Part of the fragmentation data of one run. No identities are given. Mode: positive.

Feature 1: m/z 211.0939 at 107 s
Major (30-100%): [141.0574, 168.0676, 169.0692, 183.0898, 184.0939, 196.0655]
Moderate (5-30%): [84.0795, 110.0708, 179.0600, 196.1407]

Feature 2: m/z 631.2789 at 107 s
Major (30-100%): [263.1089]
Moderate (5-30%): [166.0622, 197.1597, 222.1179, 240.1465, 264.1127, 286.1524, 311.1967, 369.1855, 374.1129]

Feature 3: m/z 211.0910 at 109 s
Major (30-100%): [168.0675, 183.0925, 196.0602]
Moderate (5-30%): [98.0588, 167.0664, 169.0754, 181.0786, 182.0922, 193.0768, 197.0698]

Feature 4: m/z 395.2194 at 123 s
Major (30-100%): [110.0715, 155.0951, 197.1275, 217.1173, 266.1241]
Moderate (5-30%): [169.1401, 176.0839, 198.1308, 249.1011, 314.1727]

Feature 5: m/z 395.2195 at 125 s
Major (30-100%): [110.0709, 155.0930, 266.1243]
Moderate (5-30%): [217.1207, 221.0975, 249.0956, 267.1304, 296.1597, 314.1749, 363.1734]

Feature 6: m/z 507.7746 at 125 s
Major (30-100%): [217.1205, 237.1210, 266.1243, 314.1699, 327.1497, 328.1798, 474.2123]
Moderate (5-30%): [181.0959, 345.1661, 363.1743]

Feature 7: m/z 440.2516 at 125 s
Major (30-100%): [196.0612, 212.1021, 229.1549]
Moderate (5-30%): [195.0758, 211.1430, 213.0889, 230.1130, 310.1367, 326.1842, 327.1666]

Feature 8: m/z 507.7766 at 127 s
Major (30-100%): [217.1181, 266.1247, 314.1701, 363.1770]
Moderate (5-30%): [191.0816, 208.1078, 345.1700, 346.1537, 473.2265, 474.2118]

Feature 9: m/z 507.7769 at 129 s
Major (30-100%): [155.0942, 217.1174, 266.1231, 314.1686, 363.1765]
Moderate (5-30%): [110.0720, 345.1600, 346.1524, 473.2346, 474.2133]

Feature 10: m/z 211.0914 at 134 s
Major (30-100%): [168.0674, 197.0697, 211.0876]
Moderate (5-30%): [98.0591, 154.0704, 169.0721, 179.0595, 183.0903, 196.0615, 198.0695]

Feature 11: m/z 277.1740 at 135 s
Major (30-100%): [70.0654, 147.0790, 169.1332, 183.1476, 211.1442, 244.1291]
Moderate (5-30%): [86.0952, 130.0496, 184.1488, 227.1029]

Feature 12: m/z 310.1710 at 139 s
Major (30-100%): [120.0818, 147.1104, 217.1319, 244.1657]
Moderate (5-30%): [70.0672, 84.0795, 130.0870, 226.1551, 245.1602, 300.1675]

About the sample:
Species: Pseudomonas aeruginosa
Acquired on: microTOF LC
Preparation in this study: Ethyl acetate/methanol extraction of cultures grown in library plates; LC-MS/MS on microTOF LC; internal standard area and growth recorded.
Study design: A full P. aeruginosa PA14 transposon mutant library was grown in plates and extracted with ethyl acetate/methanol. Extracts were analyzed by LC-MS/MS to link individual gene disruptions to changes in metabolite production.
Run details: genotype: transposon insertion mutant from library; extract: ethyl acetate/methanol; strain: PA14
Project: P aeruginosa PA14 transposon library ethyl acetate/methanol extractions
